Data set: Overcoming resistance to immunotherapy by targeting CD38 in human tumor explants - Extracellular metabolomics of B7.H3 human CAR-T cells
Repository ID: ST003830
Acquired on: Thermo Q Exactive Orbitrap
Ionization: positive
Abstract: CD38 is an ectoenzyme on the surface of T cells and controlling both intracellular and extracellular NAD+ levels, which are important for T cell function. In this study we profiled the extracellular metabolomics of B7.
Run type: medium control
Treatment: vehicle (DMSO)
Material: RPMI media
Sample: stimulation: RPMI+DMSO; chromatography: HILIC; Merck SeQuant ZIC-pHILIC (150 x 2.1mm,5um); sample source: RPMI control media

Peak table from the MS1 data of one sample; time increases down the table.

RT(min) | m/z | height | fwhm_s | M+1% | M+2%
0.08 | 99.092 | 4.1e5 | 7 | - | -
0.08 | 182.104 | 4.1e5 | 7 | - | -
0.08 | 203.093 | 4.1e5 | 6 | - | -
0.08 | 108.056 | 4.0e5 | 6 | - | -
0.08 | 209.140 | 3.9e5 | 6 | - | -
0.08 | 228.124 | 3.8e5 | 5 | - | -
0.08 | 258.135 | 3.8e5 | 7 | - | -
0.08 | 255.135 | 3.7e5 | 7 | - | -
0.08 | 215.104 | 3.7e5 | 5 | - | -
0.08 | 180.077 | 3.7e5 | 5 | - | -
0.08 | 113.082 | 3.6e5 | 6 | - | -
0.08 | 170.129 | 3.6e5 | 5 | - | -
0.08 | 174.078 | 3.5e5 | 5 | - | -
0.08 | 221.140 | 3.5e5 | 5 | - | -
0.08 | 127.050 | 3.5e5 | 5 | - | -
0.08 | 191.129 | 3.4e5 | 5 | - | -
0.22 | 85.076 | 3.1e6 | 4 | - | -
0.24 | 103.087 | 1.3e6 | 5 | - | -
0.24 | 126.103 | 9.9e5 | 5 | - | -
0.24 | 87.092 | 5.3e5 | 5 | - | -
0.24 | 111.092 | 3.7e5 | 7 | - | -
0.26 | 73.076 | 2.6e6 | 11 | - | -
0.26 | 98.071 | 1.8e6 | 11 | - | -
0.36 | 98.071 | 3.0e6 | 5 | - | -
0.36 | 137.082 | 1.9e6 | 6 | 6 | -
0.36 | 101.071 | 1.2e6 | 7 | - | -
0.36 | 85.076 | 1.1e6 | 5 | - | -
0.36 | 103.087 | 7.2e5 | 5 | - | -
0.36 | 155.093 | 5.3e5 | 12 | - | -
0.36 | 117.066 | 4.4e5 | 12 | - | -
0.36 | 141.077 | 4.0e5 | 11 | - | -
0.36 | 208.120 | 4.0e5 | 5 | - | -
0.83 | 85.076 | 3.3e6 | 5 | - | -
0.83 | 103.087 | 1.5e6 | 5 | - | -
0.85 | 151.098 | 2.7e6 | 10 | - | -
0.85 | 122.071 | 2.5e6 | 8 | 7 | -
0.85 | 110.071 | 2.2e6 | 8 | 6 | -
0.85 | 179.093 | 2.1e6 | 10 | 8 | -
0.85 | 125.082 | 2.1e6 | 10 | - | -
0.85 | 136.087 | 1.9e6 | 8 | 8 | 13
0.85 | 163.098 | 1.7e6 | 10 | 8 | -
0.85 | 193.109 | 1.7e6 | 10 | - | -
0.85 | 126.066 | 1.6e6 | 11 | - | -
0.85 | 152.082 | 1.6e6 | 10 | - | -
0.85 | 170.093 | 1.6e6 | 10 | - | -
0.85 | 123.067 | 1.6e6 | 10 | - | -
0.85 | 149.082 | 1.6e6 | 10 | - | -
0.85 | 117.066 | 1.4e6 | 5 | - | -
0.85 | 155.093 | 1.3e6 | 8 | - | -
0.85 | 167.093 | 1.2e6 | 8 | - | -
0.85 | 138.066 | 1.2e6 | 13 | - | -
0.85 | 139.098 | 1.1e6 | 10 | - | -
0.85 | 165.077 | 1.0e6 | 10 | - | -
0.85 | 113.071 | 1.0e6 | 10 | - | -
0.85 | 127.087 | 1.0e6 | 10 | - | -
0.85 | 141.077 | 9.8e5 | 8 | - | -
0.85 | 164.093 | 9.6e5 | 10 | - | -
0.85 | 206.104 | 9.2e5 | 10 | - | -
0.85 | 164.082 | 8.4e5 | 10 | - | -
0.85 | 115.087 | 8.3e5 | 10 | - | -
0.85 | 197.104 | 8.1e5 | 10 | - | -
0.85 | 188.093 | 8.0e5 | 16 | - | -
0.85 | 148.087 | 8.0e5 | 10 | - | -
0.85 | 161.082 | 7.8e5 | 10 | - | -
0.85 | 182.093 | 7.8e5 | 11 | - | -
0.85 | 176.093 | 7.7e5 | 10 | - | -
0.85 | 138.103 | 7.6e5 | 10 | - | -
0.85 | 218.104 | 7.2e5 | 10 | - | -
0.85 | 150.103 | 7.2e5 | 10 | - | -
0.85 | 209.104 | 7.0e5 | 10 | - | -
0.85 | 142.098 | 6.6e5 | 10 | - | -
0.85 | 178.098 | 6.3e5 | 10 | - | -
0.85 | 153.077 | 6.1e5 | 10 | - | -
0.85 | 87.055 | 6.1e5 | 5 | - | -
0.85 | 131.082 | 6.1e5 | 8 | - | -
0.85 | 142.061 | 5.9e5 | 8 | - | -
0.85 | 195.124 | 5.7e5 | 10 | - | -
0.85 | 211.119 | 5.7e5 | 10 | - | -
0.85 | 116.082 | 5.6e5 | 8 | - | -
0.85 | 141.066 | 5.3e5 | 11 | - | -
0.85 | 195.088 | 5.2e5 | 8 | - | -
0.85 | 223.119 | 5.2e5 | 10 | - | -
0.85 | 180.113 | 5.1e5 | 10 | - | -
0.85 | 89.071 | 5.0e5 | 10 | - | -
0.85 | 183.088 | 4.9e5 | 8 | - | -
0.85 | 259.130 | 4.8e5 | 10 | - | -
0.85 | 236.114 | 4.7e5 | 10 | - | -
0.85 | 134.071 | 4.7e5 | 10 | - | -
0.85 | 247.130 | 4.3e5 | 10 | - | -
0.85 | 113.090 | 4.2e5 | 10 | - | -
0.85 | 250.130 | 4.1e5 | 8 | - | -
0.85 | 177.077 | 4.1e5 | 10 | - | -
0.85 | 124.051 | 3.9e5 | 10 | - | -
0.85 | 196.108 | 3.9e5 | 10 | - | -
0.85 | 144.077 | 3.8e5 | 10 | - | -
0.85 | 155.082 | 3.7e5 | 10 | - | -
0.85 | 146.093 | 3.6e5 | 10 | - | -
0.85 | 217.109 | 3.6e5 | 8 | - | -
0.85 | 182.104 | 3.6e5 | 10 | - | -
0.85 | 238.130 | 3.6e5 | 10 | - | -
0.85 | 199.119 | 3.5e5 | 10 | - | -
0.85 | 108.056 | 3.5e5 | 8 | - | -
0.85 | 221.104 | 3.5e5 | 8 | - | -
0.85 | 180.088 | 3.4e5 | 11 | - | -
0.87 | 194.118 | 5.4e5 | 97 | - | -
0.87 | 224.114 | 3.5e5 | 8 | - | -
0.89 | 126.103 | 8.1e5 | 12 | - | -
0.89 | 111.092 | 7.2e5 | 7 | - | -
0.89 | 153.114 | 4.1e5 | 13 | - | -
0.91 | 101.071 | 2.9e6 | 8 | - | -
0.91 | 154.098 | 2.4e6 | 10 | - | -
0.91 | 97.076 | 2.1e6 | 8 | - | -
0.91 | 145.097 | 1.6e6 | 8 | - | -
0.91 | 175.098 | 1.5e6 | 10 | - | -
0.91 | 181.109 | 1.4e6 | 10 | - | -
0.91 | 220.120 | 1.4e6 | 8 | - | -
0.91 | 202.109 | 1.3e6 | 10 | - | -
0.91 | 169.109 | 1.2e6 | 8 | - | -
0.91 | 168.113 | 1.1e6 | 10 | - | -
0.91 | 194.104 | 1.0e6 | 8 | - | -
0.91 | 191.093 | 1.0e6 | 10 | - | -
0.91 | 208.120 | 9.7e5 | 8 | - | -
0.91 | 205.109 | 9.7e5 | 10 | - | -
0.91 | 165.114 | 9.5e5 | 10 | - | -
0.91 | 144.113 | 9.1e5 | 10 | - | -
0.91 | 232.119 | 8.9e5 | 10 | - | -
0.91 | 177.114 | 8.7e5 | 10 | - | -
0.91 | 184.108 | 8.5e5 | 10 | - | -
0.91 | 178.109 | 8.4e5 | 8 | - | -
0.91 | 217.120 | 8.2e5 | 8 | - | -
0.91 | 102.066 | 7.8e5 | 8 | - | -
0.91 | 189.114 | 6.4e5 | 8 | - | -
0.91 | 216.125 | 6.4e5 | 10 | - | -
0.91 | 234.135 | 6.1e5 | 10 | - | -
0.91 | 183.124 | 6.1e5 | 8 | - | -
0.91 | 204.125 | 5.7e5 | 10 | - | -
0.91 | 187.098 | 5.5e5 | 10 | - | -
0.91 | 246.135 | 5.2e5 | 8 | - | -
0.91 | 192.125 | 5.0e5 | 8 | - | -
0.91 | 222.135 | 4.9e5 | 8 | - | -
0.91 | 214.109 | 4.6e5 | 10 | - | -
0.91 | 244.119 | 4.5e5 | 10 | - | -
0.91 | 233.115 | 4.4e5 | 10 | - | -
0.91 | 84.056 | 4.4e5 | 8 | - | -
0.91 | 173.082 | 4.4e5 | 10 | - | -
0.91 | 245.115 | 4.4e5 | 8 | - | -
0.91 | 172.108 | 4.3e5 | 8 | - | -
0.91 | 219.124 | 4.2e5 | 10 | - | -
0.91 | 229.120 | 4.2e5 | 10 | - | -
0.91 | 219.099 | 4.2e5 | 8 | - | -
0.91 | 156.113 | 4.0e5 | 10 | - | -
0.91 | 228.124 | 3.9e5 | 10 | - | -
0.91 | 230.104 | 3.6e5 | 10 | - | -
0.91 | 273.146 | 3.5e5 | 10 | - | -
0.91 | 261.146 | 3.5e5 | 11 | - | -
0.91 | 231.135 | 3.5e5 | 10 | - | -
0.91 | 241.120 | 3.5e5 | 10 | - | -
0.91 | 243.135 | 3.5e5 | 8 | - | -
0.95 | 85.076 | 1.8e6 | 6 | - | -
1.05 | 85.076 | 1.6e6 | 5 | - | -
1.19 | 122.071 | 2.8e6 | 5 | 5 | -
1.19 | 151.098 | 2.7e6 | 5 | - | -
1.19 | 110.071 | 2.2e6 | 5 | - | -
1.19 | 154.098 | 2.2e6 | 5 | - | -
1.19 | 179.093 | 2.1e6 | 5 | - | -
1.19 | 101.071 | 1.9e6 | 5 | - | -
1.19 | 136.087 | 1.9e6 | 5 | - | -
1.19 | 152.082 | 1.8e6 | 5 | - | -
1.19 | 163.098 | 1.7e6 | 5 | - | -
1.19 | 149.082 | 1.7e6 | 5 | - | -
1.19 | 193.109 | 1.6e6 | 5 | - | -
1.19 | 97.076 | 1.6e6 | 5 | - | -
1.19 | 123.067 | 1.5e6 | 5 | - | -
1.19 | 170.093 | 1.4e6 | 5 | - | -
1.19 | 155.093 | 1.4e6 | 5 | - | -
1.19 | 167.093 | 1.3e6 | 5 | - | -
1.19 | 175.098 | 1.2e6 | 5 | - | -
1.19 | 117.066 | 1.2e6 | 5 | - | -
1.19 | 181.109 | 1.2e6 | 5 | - | -
1.19 | 220.120 | 1.2e6 | 5 | - | -
1.19 | 139.098 | 1.1e6 | 5 | - | -
1.19 | 145.097 | 1.1e6 | 5 | - | -
1.19 | 202.109 | 1.1e6 | 5 | - | -
1.19 | 141.077 | 1.1e6 | 5 | - | -
1.19 | 164.093 | 1.1e6 | 5 | - | -
1.19 | 165.077 | 1.1e6 | 5 | - | -
1.19 | 169.109 | 9.9e5 | 5 | - | -
1.19 | 191.093 | 9.8e5 | 5 | - | -
1.19 | 148.087 | 9.5e5 | 5 | - | -
1.19 | 205.109 | 9.5e5 | 5 | - | -
1.19 | 164.082 | 9.4e5 | 5 | - | -
1.19 | 194.104 | 9.3e5 | 5 | - | -
1.19 | 115.087 | 9.3e5 | 5 | - | -
1.19 | 176.093 | 9.1e5 | 5 | - | -
1.19 | 206.104 | 8.7e5 | 5 | - | -
1.19 | 144.113 | 8.6e5 | 5 | - | -
1.19 | 178.109 | 8.6e5 | 5 | - | -
1.19 | 138.103 | 8.4e5 | 5 | - | -
1.19 | 150.103 | 8.3e5 | 5 | - | -
1.19 | 126.103 | 8.2e5 | 5 | - | -
